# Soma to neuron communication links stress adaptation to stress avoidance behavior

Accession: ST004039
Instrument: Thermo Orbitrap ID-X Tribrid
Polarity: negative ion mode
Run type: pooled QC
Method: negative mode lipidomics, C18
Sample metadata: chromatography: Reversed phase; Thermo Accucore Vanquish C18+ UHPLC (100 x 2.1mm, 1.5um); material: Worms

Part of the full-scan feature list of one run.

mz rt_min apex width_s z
455.374 7.08 4.3e4 17 -
863.519 7.10 7.6e4 24 -
415.161 7.10 4.4e4 17 -
409.296 7.10 4.4e4 11 -
551.307 7.10 4.3e4 27 -
515.431 7.13 5.9e4 6 -
371.134 7.13 5.2e4 34 -
415.343 7.15 1.5e5 8 -
778.502 7.15 1.0e5 11 -
756.517 7.15 9.6e4 9 -
930.547 7.15 9.3e4 8 -
379.283 7.15 8.3e4 6 -
323.295 7.15 7.5e4 6 -
618.477 7.20 2.3e5 9 1
503.214 7.20 1.0e5 30 -
874.558 7.20 4.6e4 6 -
507.366 7.23 2.9e5 6 1
423.384 7.23 1.6e5 11 -
517.229 7.23 7.4e4 52 -
455.301 7.23 5.5e4 20 -
693.449 7.25 1.7e5 9 1
397.332 7.25 1.2e5 14 -
273.979 7.25 4.5e4 27 -
760.549 7.25 4.4e4 11 -
968.562 7.28 3.2e5 15 1
872.544 7.28 1.3e5 14 1
368.317 7.28 1.0e5 6 -
858.585 7.28 9.1e4 11 -
459.296 7.28 5.4e4 59 -
290.133 7.28 5.3e4 72 -
376.206 7.28 4.5e4 29 -
467.337 7.28 4.4e4 18 -
779.486 7.30 1.5e5 8 -
529.301 7.30 6.3e4 29 -
545.333 7.30 5.2e4 75 -
411.238 7.30 4.7e4 24 -
267.160 7.30 4.6e4 40 -
416.022 7.30 4.5e4 41 -
289.993 7.30 4.4e4 26 -
786.507 7.33 2.0e5 9 1
